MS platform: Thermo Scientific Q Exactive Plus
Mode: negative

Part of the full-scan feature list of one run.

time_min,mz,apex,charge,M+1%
1.27,305.0523,1.8e5,-,-
1.27,429.1266,1.8e5,-,-
1.27,262.0937,1.8e5,-,-
1.27,246.0988,1.8e5,-,-
1.27,347.1104,1.8e5,-,-
1.27,220.0832,1.7e5,-,-
1.27,209.0130,1.7e5,-,-
1.27,156.0307,1.7e5,-,-
1.27,415.1727,1.7e5,-,-
1.27,394.1365,1.7e5,-,-
1.27,325.1146,1.7e5,-,-
1.27,295.0676,1.7e5,-,-
1.27,234.0987,1.7e5,-,-
1.27,244.0944,1.6e5,-,-
1.27,273.1099,1.6e5,-,-
1.27,363.1415,1.6e5,-,-
1.27,214.0727,1.6e5,-,-
1.27,421.1480,1.6e5,-,-
1.27,99.0453,1.6e5,-,-
1.27,124.0404,1.6e5,-,-
1.27,203.0683,1.6e5,-,-
1.27,382.1740,1.5e5,-,-
1.27,331.1155,1.5e5,-,-
1.27,286.0940,1.5e5,-,-
1.27,322.1151,1.5e5,-,-
1.27,112.0405,1.4e5,-,-
1.27,357.0834,1.4e5,-,-
1.27,278.0345,1.4e5,-,-
1.27,359.1260,1.4e5,-,-
1.27,295.1042,1.4e5,-,-
1.27,223.0829,1.4e5,-,-
1.27,259.0939,1.4e5,-,-
1.27,273.0735,1.4e5,-,-
1.27,184.0619,1.4e5,-,-
1.27,198.0776,1.4e5,-,-
1.27,325.0787,1.3e5,-,-
1.27,127.0404,1.3e5,-,-
1.27,467.1410,1.3e5,-,-
1.27,294.0848,1.3e5,-,-
1.27,327.1307,1.3e5,-,-
1.27,424.1471,1.3e5,-,-
1.27,264.0737,1.2e5,-,-
1.27,100.0405,1.2e5,-,-
1.27,141.0196,1.2e5,-,-
1.27,278.0887,1.2e5,-,-
1.27,219.0878,1.2e5,-,-
1.27,376.1258,1.1e5,-,-
1.27,95.0140,1.1e5,-,-
1.27,317.0996,1.1e5,-,-
1.27,239.0677,1.0e5,-,-
1.27,201.0522,1.0e5,-,-
1.27,249.0035,1.0e5,-,-
1.28,217.0359,8.0e5,-,-
1.28,351.0942,7.1e5,-,-
1.28,302.1364,5.6e5,-,-
1.28,285.0848,5.0e5,-,-
1.28,332.1468,3.2e5,-,-
1.28,198.0413,3.0e5,-,-
1.28,143.0353,2.9e5,-,-
1.28,182.0463,2.9e5,-,-
1.28,259.0465,2.1e5,-,-
1.28,187.0253,1.9e5,-,-
1.28,360.1420,1.8e5,-,-
1.28,399.1521,1.7e5,-,-
1.28,264.1095,1.5e5,-,-
1.28,240.0883,1.5e5,-,-
1.28,257.0675,1.4e5,-,-
1.28,125.0246,1.3e5,-,-
1.28,156.0670,1.1e5,-,-
1.28,256.0833,1.1e5,-,-
1.28,270.0628,1.0e5,-,-
1.28,309.1200,1.0e5,-,-
1.30,230.0675,5.9e5,-,-
1.30,306.0586,1.7e5,-,-
1.30,127.0040,1.4e5,-,-
1.31,180.0308,8.3e5,-,-
1.31,136.0406,2.1e5,-,-
1.31,235.9267,1.3e5,-,-
1.32,170.0463,2.3e5,-,-
1.32,144.0670,2.2e5,-,-
1.32,201.1251,2.1e5,-,-
1.32,195.0338,2.0e5,-,-
1.32,154.0513,1.6e5,-,-
1.32,222.0448,1.2e5,-,-
1.32,231.9322,1.1e5,-,-
1.32,305.0674,1.1e5,-,-
1.32,645.1896,9.8e4,-,-
1.34,258.1829,4.7e5,-,-
1.34,513.1471,4.0e5,-,-
1.34,273.0623,2.5e5,-,-
1.34,242.0676,1.7e5,-,-
1.34,264.0286,1.7e5,-,-
1.35,399.0970,6.4e5,1,18
1.35,159.0666,6.0e5,-,-
1.35,163.0405,2.7e5,-,-
1.35,360.1307,1.9e5,-,-
1.35,316.1054,1.5e5,-,-
1.35,248.0548,1.4e5,-,-
1.35,199.0728,1.4e5,-,-
1.35,119.0504,1.3e5,-,-
1.35,301.1522,1.2e5,-,-
1.35,368.0843,1.2e5,-,-
1.35,283.0943,1.1e5,-,-
1.35,144.0306,1.0e5,-,-
1.35,386.0949,9.6e4,-,-
1.35,504.1731,9.6e4,-,-
1.36,383.1230,4.5e5,-,-
1.36,226.0726,3.4e5,-,-
1.36,332.0996,2.7e5,-,-
1.36,596.1346,2.6e5,-,-
1.36,244.0831,1.5e5,-,-
1.36,181.0640,1.4e5,-,-
1.36,250.0588,1.4e5,-,-
1.36,342.1202,1.4e5,-,-
1.36,325.9977,1.3e5,-,-
1.36,373.1737,1.3e5,-,-
1.36,258.1465,1.0e5,-,-
1.37,257.0786,2.9e5,-,-
1.37,165.0230,1.9e5,-,-
1.37,270.1102,1.5e5,-,-
1.39,304.1521,2.3e5,-,-
1.39,373.2100,1.8e5,-,-
1.39,352.0134,1.1e5,-,-
1.39,517.1785,1.0e5,-,-
1.39,331.1630,1.0e5,-,-
1.40,87.0452,2.0e5,-,-
1.40,254.0786,1.3e5,-,-
1.40,227.0567,1.1e5,-,-
1.42,230.1152,5.2e5,1,10
1.42,316.1520,2.0e5,-,-
1.42,318.1678,1.3e5,-,-
1.42,671.2170,1.2e5,-,-
1.43,214.0185,1.0e6,1,8
1.43,224.1047,2.4e5,-,-
1.43,254.0713,1.0e5,-,-
1.44,272.0783,4.6e5,1,13
1.44,346.1628,2.0e5,-,-
1.44,373.0398,1.4e5,-,-
1.44,117.0275,1.4e5,-,-
1.45,260.0241,5.7e5,1,13
1.45,315.0342,2.0e5,-,-
1.45,288.1573,1.9e5,-,-
1.45,331.0081,1.5e5,-,-
1.45,389.0140,1.2e5,-,-
1.45,359.0317,1.1e5,-,-
1.45,274.9507,9.8e4,-,-
1.47,410.1314,1.0e6,1,19
1.47,585.2161,4.2e5,1,25
1.47,87.0453,3.5e5,-,-
1.47,373.1624,2.2e5,-,-
1.47,374.1573,1.8e5,-,-
1.47,491.1892,1.0e5,-,-
1.47,296.9737,9.7e4,-,-
1.48,273.0026,4.2e5,1,11
1.48,400.1119,4.2e5,-,-
1.48,288.9662,4.0e5,-,-
1.48,282.0850,3.1e5,1,10
1.48,355.1002,2.5e5,1,19
1.48,216.9448,1.5e5,-,-
1.48,116.7070,1.3e5,-,-
1.49,257.0286,7.4e5,1,9
1.49,287.9582,3.6e5,-,-
1.49,310.0421,3.4e5,-,-
1.49,274.1416,2.8e5,1,20
1.49,235.0465,2.6e5,-,-
1.49,302.0341,2.4e5,-,-
1.49,185.0460,1.8e5,-,-
1.49,441.1260,1.5e5,-,-
1.49,423.1155,1.2e5,-,-
1.49,214.9969,9.9e4,-,-
1.50,273.0736,8.1e5,1,12
1.50,227.0679,6.9e5,1,9
1.50,189.0886,5.4e5,1,8
1.50,345.0947,5.1e5,1,14
1.50,385.1010,3.6e5,1,21
1.50,246.0625,2.4e5,-,-
1.50,407.1206,1.7e5,-,-
1.50,432.1214,1.6e5,-,-
1.51,267.0742,9.3e5,1,11
1.51,130.0513,4.5e5,-,-
1.51,290.0638,1.7e5,-,-
1.52,217.1199,5.2e5,1,11
1.52,301.1049,3.6e5,1,16
1.52,185.0100,2.0e5,-,-
1.52,225.0524,9.4e4,-,-
1.53,289.0937,2.4e5,1,16
1.53,301.1525,1.3e5,-,-
1.54,274.0941,1.9e5,1,13
1.54,165.0754,9.5e4,-,-
1.55,283.0692,1.5e5,-,-
1.56,231.0993,6.5e5,1,9
1.56,205.0723,1.5e5,-,-
1.56,213.0887,1.0e5,-,-
1.57,202.0727,8.9e5,1,9
1.57,188.0934,1.9e5,-,-
1.58,292.1410,2.2e5,1,16
1.58,198.0414,1.4e5,-,-
1.58,308.1109,9.5e4,-,-
1.59,205.0360,2.8e5,-,-
1.59,144.0306,1.7e5,-,-
1.59,275.0240,1.7e5,-,-
1.59,216.0883,1.6e5,-,-
1.59,190.0186,1.4e5,-,-
1.59,241.0725,1.1e5,-,-
1.60,215.1407,5.4e5,1,9
1.60,352.0894,2.5e5,1,12
1.60,258.1467,1.6e5,-,-
1.60,253.1203,1.6e5,-,-
1.60,406.1058,1.3e5,-,-
1.60,198.0751,1.3e5,-,-
1.60,221.0674,1.1e5,-,-
1.62,181.0373,5.6e5,-,-
1.62,205.0659,4.2e5,1,7
1.62,276.0185,3.7e5,1,9
1.62,361.1077,3.5e5,1,17
1.62,281.0999,3.2e5,1,10
1.62,133.0510,2.3e5,-,-
1.62,284.0264,2.2e5,-,-
1.62,313.1051,1.9e5,1,18
1.62,357.1413,1.7e5,-,-
1.62,314.0892,1.5e5,-,-
1.62,369.1157,1.4e5,1,24
1.62,491.1950,1.4e5,1,24
1.62,350.0739,1.2e5,-,-
1.62,257.0675,1.1e5,-,-
1.62,325.1260,1.0e5,-,-
1.62,386.0950,9.9e4,-,-
1.63,287.0781,4.5e5,1,14
1.63,196.0621,1.3e5,-,-
1.63,209.0498,1.1e5,-,-
1.63,368.0844,1.0e5,-,-
1.64,153.0327,1.0e6,1,5
1.64,163.0617,8.9e5,1,6
1.64,177.0410,3.4e5,-,-
1.64,280.0294,3.0e5,1,14
1.64,219.0517,2.1e5,-,-
1.64,109.0410,1.4e5,-,-
1.64,212.0572,1.3e5,-,-
1.64,215.0391,1.0e5,-,-
1.65,214.0729,5.6e5,1,10
1.65,147.0304,5.3e5,1,6
1.65,266.0904,3.9e5,1,9
1.65,202.0186,1.8e5,-,-
1.65,230.0135,1.8e5,-,-
1.65,225.0450,1.2e5,-,-
1.66,200.0571,5.1e5,1,9
1.66,165.0423,1.5e5,-,-
1.69,346.1629,1.4e5,-,-
1.71,223.0288,1.7e5,-,-
1.72,144.0670,4.5e5,1,8
1.72,186.0778,4.0e5,1,8
1.72,230.1153,1.3e5,-,-
1.73,138.0565,1.4e5,-,-
1.75,222.0237,6.2e5,-,-
1.75,138.0201,2.0e5,-,-
1.75,213.1252,1.2e5,-,-
1.75,94.0300,1.0e5,-,-
1.76,601.1638,2.0e5,1,30
1.76,125.0248,9.9e4,-,-
1.77,159.0668,8.0e5,-,-
1.77,262.1304,2.1e5,-,-
1.77,199.0619,1.9e5,1,11
1.78,188.0935,2.7e5,1,8
1.79,145.0511,4.4e5,1,6
1.79,340.1523,1.4e5,1,18
1.79,216.0343,9.7e4,-,-
1.80,159.0668,8.7e5,-,-
1.80,274.1418,1.9e5,1,13
1.81,184.0621,5.3e5,1,9
1.83,321.0838,4.3e5,1,14
1.84,330.1681,1.9e5,1,13
1.85,277.0872,1.8e5,1,11
1.86,163.0618,8.3e5,1,6
1.86,254.0679,5.4e5,1,11
1.87,335.0995,1.3e5,1,16
1.88,315.1208,4.0e5,1,15
1.88,665.2528,3.2e5,-,-
1.89,392.1210,1.1e5,1,11
1.89,262.0400,1.0e5,-,-
1.90,200.9870,2.3e5,1,6
1.90,207.0881,1.9e5,1,10
1.90,313.0800,9.7e4,-,-
1.92,330.0702,1.5e5,-,-
1.93,303.0843,3.9e5,1,12
1.93,160.0079,2.0e5,-,-
1.93,619.2470,1.2e5,1,28
1.94,257.0788,5.5e5,1,11
1.94,320.0744,3.9e5,1,7
1.94,175.0617,1.5e5,1,8
1.95,201.1252,2.5e5,1,9
1.97,211.0731,5.7e5,1,9
1.98,302.1366,1.8e5,1,14
2.04,206.0464,1.6e5,-,-
2.06,147.0667,6.2e5,-,-
2.07,202.0728,1.0e6,1,9
2.07,239.0681,4.3e5,1,11
2.11,237.0888,5.5e5,1,12
2.11,126.9975,3.2e5,1,4
2.13,332.1472,1.6e5,1,13
2.13,189.0411,2.3e5,1,8
2.13,349.0244,1.1e5,1,11
2.16,117.0196,4.0e5,-,-
2.17,344.1836,1.6e5,1,15
2.19,473.1886,1.5e5,1,23
2.20,165.0422,5.6e5,-,-
2.20,179.0389,4.3e5,1,6
2.22,87.0453,9.6e5,1,4
2.22,113.0246,1.6e5,-,-
2.22,230.9604,1.5e5,-,-
2.22,346.1628,1.1e5,-,-
2.23,188.0934,5.8e5,1,9
2.23,112.9859,4.6e5,-,-
2.23,589.2362,1.2e5,1,31
2.24,302.1365,1.7e5,-,-
2.24,88.9883,6.7e5,-,-
2.26,225.0775,1.3e5,1,11
2.28,537.1951,1.2e5,1,25
2.29,239.0568,4.1e5,1,12
2.29,315.0732,2.5e5,1,15
2.29,161.0824,1.3e5,-,-
2.31,215.1407,9.6e5,1,10
2.33,88.9883,6.3e5,-,-
2.35,245.1149,5.1e5,1,12
2.37,177.0232,1.2e5,-,-
2.42,316.1885,1.9e5,1,15
2.42,166.0455,1.1e5,-,-
2.43,213.1250,4.1e5,1,12
2.44,309.1100,2.2e5,1,15
2.44,257.0786,1.2e5,1,12
2.48,359.1579,1.0e5,1,16
2.49,277.0870,2.8e5,1,12
2.49,520.1893,3.3e5,-,-
2.49,144.0669,3.3e5,1,7
2.54,251.1407,5.5e5,1,13
2.54,326.1251,1.1e5,1,18
2.58,346.1626,2.0e5,1,15
2.59,302.1364,2.1e5,1,13
2.60,122.0250,2.0e5,1,9
2.61,215.0567,2.1e5,1,11
2.61,355.0766,1.1e5,-,-
2.61,332.1834,1.2e5,1,17
2.63,277.0603,1.9e5,1,12
2.63,406.1626,4.0e5,-,-
2.63,175.0615,2.6e5,1,9
2.64,173.0822,8.0e5,1,9
2.64,112.9858,5.4e5,-,-
2.64,286.1778,1.6e5,1,16
2.64,308.9949,1.2e5,-,-
2.65,310.0027,3.0e5,-,-
2.65,161.0459,2.3e5,-,-
2.65,349.1734,1.6e5,1,11
2.66,88.9882,8.7e5,-,-
2.66,330.1676,1.6e5,1,18
2.66,318.1675,1.5e5,1,14
2.66,226.0726,1.5e5,1,14
2.66,88.0042,1.0e5,-,-
2.68,147.0455,6.1e5,1,8
2.68,232.0596,4.2e5,1,10
2.68,318.0104,2.0e5,1,15
2.68,360.1783,1.5e5,1,16
2.68,216.0882,1.3e5,1,11
2.68,210.0776,1.2e5,-,-
2.68,437.0840,1.2e5,1,34
2.68,474.0739,1.2e5,-,-
2.68,548.1497,1.1e5,1,35
2.68,165.0693,9.9e4,-,-
2.68,197.0460,1.9e5,-,-
2.68,187.0616,1.0e5,-,-
2.69,316.1519,4.0e5,1,15
2.69,429.0761,3.5e5,-,-
2.69,593.1477,9.5e4,-,-
2.70,254.0676,4.1e5,1,11
2.70,387.1417,1.5e5,-,-
2.71,236.0570,1.4e5,-,-
2.71,280.1153,9.6e4,-,-
2.71,232.0290,9.6e4,-,-
2.77,145.0509,2.1e5,-,-
2.77,161.0823,1.7e5,1,8
2.77,302.1727,1.2e5,1,16
2.82,267.0741,3.3e5,1,10
2.83,477.1734,1.4e5,1,21
2.84,189.0409,2.1e5,1,8
2.90,288.1572,1.8e5,1,12
2.91,147.0125,1.1e5,-,-
2.92,665.2522,2.6e5,-,-
2.93,244.1308,6.7e5,1,11
2.93,158.0826,3.4e5,-,-
2.95,258.1464,6.8e5,1,12
2.97,158.0825,4.3e5,-,-
2.99,305.0673,8.4e5,1,16
2.99,202.0726,3.4e5,1,8
2.99,368.0629,1.1e5,1,16
3.01,158.0825,5.1e5,-,-
3.01,152.0356,2.0e5,1,6
3.04,89.0246,8.0e5,-,-
3.04,158.0825,6.1e5,1,8
3.09,87.0453,3.3e5,1,4
3.14,146.9389,1.9e5,-,-
3.14,309.1098,1.7e5,1,16
3.14,330.1677,1.4e5,-,-
